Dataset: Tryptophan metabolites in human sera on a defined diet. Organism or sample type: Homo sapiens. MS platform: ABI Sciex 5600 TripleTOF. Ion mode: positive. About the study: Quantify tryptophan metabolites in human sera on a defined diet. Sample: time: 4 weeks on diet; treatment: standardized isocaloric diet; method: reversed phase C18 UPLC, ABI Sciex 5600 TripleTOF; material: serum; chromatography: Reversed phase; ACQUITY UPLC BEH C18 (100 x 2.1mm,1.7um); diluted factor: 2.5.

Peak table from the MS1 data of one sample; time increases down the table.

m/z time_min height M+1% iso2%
84.051 18.06 5.1e1 - -
491.431 18.09 3.9e2 - -
475.438 18.09 2.5e2 - -
337.207 18.09 2.4e2 - -
339.385 18.09 2.3e2 - -
373.311 18.09 1.8e2 - -
476.440 18.09 1.7e2 - -
327.239 18.09 1.7e2 - -
409.810 18.09 1.6e2 - -
241.279 18.09 1.1e2 - -
463.399 18.09 8.4e1 - -
355.832 18.09 6.7e1 - -
158.978 18.09 6.3e1 - -
121.076 18.13 3.4e2 - -
445.385 18.13 2.6e2 - -
363.823 18.13 1.7e2 - -
372.816 18.13 1.6e2 - -
364.323 18.13 1.3e2 - -
224.196 18.13 9.0e1 - -
103.964 18.13 8.6e1 - -
411.823 18.13 7.9e1 - -
215.149 18.13 7.4e1 - -
319.265 18.17 5.7e1 - -
400.814 18.21 6.3e2 - -
380.800 18.21 4.6e2 - -
378.797 18.21 2.6e2 32 -
318.272 18.21 2.4e2 - -
382.298 18.21 1.3e2 - -
251.228 18.21 1.0e2 - -
357.849 18.21 9.5e1 - -
56.015 18.21 6.0e1 - -
338.382 18.25 8.0e2 - -
457.407 18.25 6.9e2 35 -
465.405 18.25 4.8e2 - -
496.483 18.25 3.0e2 - -
487.417 18.25 2.8e2 - -
479.457 18.25 2.7e2 - -
363.323 18.25 2.7e2 - -
453.414 18.25 2.6e2 - -
452.446 18.25 2.1e2 48 -
369.347 18.25 1.4e2 - -
382.423 18.25 1.1e2 - -
377.302 18.25 1.0e2 - -
326.416 18.25 1.0e2 - -
477.369 18.25 7.8e1 - -
401.814 18.29 3.8e2 48 -
482.097 18.29 3.4e2 96 -
399.309 18.29 2.9e2 - -
430.362 18.29 2.8e2 - -
395.377 18.29 1.3e2 - -
74.065 18.29 8.1e1 - -
61.011 18.29 6.5e1 - -
149.108 18.29 6.2e1 - -
102.136 18.29 4.6e1 - -
342.243 18.32 8.9e2 44 -
265.301 18.32 6.4e2 - -
381.298 18.32 5.4e2 45 -
447.393 18.32 5.2e2 - -
256.293 18.32 4.7e2 - -
315.293 18.32 4.1e2 55 -
401.317 18.32 4.1e2 - -
383.837 18.32 3.5e2 64 -
239.264 18.32 3.4e2 - -
322.804 18.32 3.0e2 - -
379.297 18.32 2.8e2 29 -
341.134 18.32 2.6e2 - -
301.274 18.32 2.3e2 - -
308.284 18.32 2.2e2 - -
435.433 18.32 2.0e2 - -
284.322 18.32 2.0e2 - -
236.264 18.32 1.9e2 - -
308.787 18.32 1.8e2 - -
431.364 18.32 1.7e2 - -
283.208 18.32 1.4e2 - -
226.207 18.32 1.4e2 - -
294.265 18.32 1.4e2 - -
336.171 18.32 1.2e2 - -
384.835 18.36 1.4e2 - -
57.056 18.36 6.1e1 - -
385.392 18.40 8.5e2 - -
381.418 18.40 1.5e2 - -
183.157 18.44 6.0e2 - -
379.326 18.44 4.3e2 - -
143.120 18.44 2.0e2 - -
165.181 18.44 1.9e2 - -
461.384 18.44 1.6e2 - -
83.092 18.44 1.6e2 - -
299.293 18.44 1.5e2 - -
383.361 18.44 1.4e2 - -
133.112 18.44 1.4e2 - -
335.332 18.44 9.8e1 - -
280.195 18.44 8.2e1 - -
403.408 18.44 7.4e1 - -
115.085 18.44 7.3e1 - -
86.102 18.44 6.1e1 - -
211.192 18.48 9.0e2 - -
225.210 18.48 8.8e2 - -
197.174 18.48 8.2e2 - -
303.264 18.48 7.8e2 - -
185.173 18.48 7.8e2 - -
